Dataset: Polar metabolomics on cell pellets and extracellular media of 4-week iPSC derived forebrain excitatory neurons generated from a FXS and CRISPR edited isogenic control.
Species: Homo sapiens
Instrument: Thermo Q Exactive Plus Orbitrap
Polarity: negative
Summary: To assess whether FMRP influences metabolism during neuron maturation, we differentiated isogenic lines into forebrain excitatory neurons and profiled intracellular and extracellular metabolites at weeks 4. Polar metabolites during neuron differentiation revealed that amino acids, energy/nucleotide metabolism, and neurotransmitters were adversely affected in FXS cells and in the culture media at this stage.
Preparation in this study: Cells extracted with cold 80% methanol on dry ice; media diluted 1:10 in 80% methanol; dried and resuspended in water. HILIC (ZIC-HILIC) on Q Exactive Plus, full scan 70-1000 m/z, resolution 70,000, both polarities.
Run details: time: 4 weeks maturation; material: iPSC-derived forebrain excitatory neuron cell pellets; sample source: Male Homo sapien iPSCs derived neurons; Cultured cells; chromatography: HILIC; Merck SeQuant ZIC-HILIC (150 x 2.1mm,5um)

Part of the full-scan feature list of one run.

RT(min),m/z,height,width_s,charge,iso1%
7.65,397.088,1.6e5,11,-,-
7.65,230.067,1.4e5,13,-,-
7.65,130.013,1.3e5,14,-,-
7.65,237.109,1.1e5,10,-,-
7.65,293.029,1.1e5,7,-,-
7.65,140.983,1.1e5,14,-,-
7.65,412.143,1.0e5,10,1,13
7.65,188.020,1.0e5,10,-,-
7.68,141.979,5.0e5,14,-,-
7.68,119.047,4.2e5,11,-,-
7.70,309.094,3.8e5,16,1,21
7.70,346.056,3.5e5,14,1,17
7.70,145.013,2.5e5,37,-,-
7.70,118.092,2.0e5,9,-,-
7.70,140.071,1.1e5,26,-,-
7.73,295.102,1.0e5,10,1,9
7.75,158.045,3.1e5,33,-,-
7.75,168.042,1.0e5,11,-,-
7.79,307.114,2.2e5,10,-,-
7.82,242.080,4.2e5,26,1,8
7.82,78.958,4.1e5,6,-,-
7.82,152.995,2.0e5,17,-,-
7.82,131.045,1.6e5,9,-,-
7.82,286.102,1.1e5,7,1,6
7.84,136.050,4.6e5,6,-,-
7.84,328.079,1.6e5,10,1,20
7.84,181.026,1.4e5,16,-,-
7.84,428.110,1.2e5,11,-,-
7.84,411.165,1.1e5,14,-,-
7.84,644.269,1.0e5,11,1,28
7.87,93.033,5.2e5,133,-,-
7.87,131.034,4.5e5,13,-,-
7.87,302.101,2.4e5,16,-,-
7.87,92.046,1.5e5,14,-,-
7.87,192.988,1.3e5,13,-,-
7.87,155.058,1.2e5,16,-,-
7.87,146.024,1.0e5,54,-,-
7.87,230.019,1.0e5,14,-,-
7.87,298.114,7.5e5,10,1,9
7.89,319.079,7.3e5,11,1,13
7.89,165.018,7.1e5,21,-,-
7.89,121.028,6.8e5,54,-,-
7.89,226.048,4.4e5,17,1,8
7.89,319.099,4.0e5,17,-,-
7.89,93.045,2.1e5,27,-,-
7.89,322.114,1.5e5,16,1,9
7.89,110.071,1.4e5,26,-,-
7.89,125.000,1.3e5,17,-,-
7.89,336.105,1.0e5,7,-,-
7.89,88.036,9.7e4,10,-,-
7.89,337.089,3.9e5,10,1,15
7.91,160.081,3.2e5,23,-,-
7.91,123.901,1.7e5,34,-,-
7.91,175.015,1.1e5,7,-,-
7.94,313.113,6.3e5,16,1,12
7.94,282.029,1.8e5,11,1,6
7.94,101.071,1.7e5,20,-,-
7.94,365.115,1.5e5,8,-,-
7.94,239.140,1.4e5,52,1,26
7.94,472.179,1.3e5,16,1,17
7.94,277.059,1.2e5,9,-,-
7.94,381.111,4.5e5,9,1,11
7.96,115.003,7.4e5,11,-,-
7.96,146.058,2.6e5,20,-,-
7.96,152.045,2.4e5,6,-,-
7.96,257.078,1.5e5,14,-,-
7.96,203.057,1.3e5,13,-,-
7.96,319.027,1.2e5,14,-,-
7.98,174.016,6.7e5,14,-,-
7.98,276.064,2.4e5,13,-,-
7.98,231.098,2.1e5,33,-,-
7.98,300.040,1.8e5,8,1,15
8.01,108.011,6.2e5,17,-,-
8.01,113.034,5.5e5,30,-,-
8.01,292.059,3.2e5,10,1,4
8.01,299.097,1.7e5,7,1,7
8.01,90.970,1.1e5,43,-,-
8.01,145.069,9.8e4,13,-,-
8.03,74.023,7.3e5,10,-,-
8.03,108.019,6.7e5,17,-,-
8.03,178.061,2.2e5,17,-,-
8.03,271.004,1.8e5,8,-,-
8.03,79.956,1.7e5,11,-,-
8.03,365.051,9.6e4,30,-,-
8.05,80.964,6.3e5,58,-,-
8.05,167.043,3.5e5,23,-,-
8.05,203.093,2.3e5,19,-,-
8.05,120.019,2.3e5,19,-,-
8.05,142.040,1.9e5,14,-,-
8.05,117.045,1.3e5,23,-,-
8.05,149.035,1.2e5,14,-,-
8.05,107.037,1.2e5,6,-,-
8.05,117.055,9.8e4,63,-,-
8.05,92.032,9.7e4,17,-,-
8.06,450.129,3.9e5,11,-,-
8.06,473.163,1.5e5,10,1,17
8.08,93.008,5.0e5,19,-,-
8.08,152.046,3.1e5,11,-,-
8.08,94.003,3.0e5,13,-,-
8.08,496.179,2.5e5,11,1,19
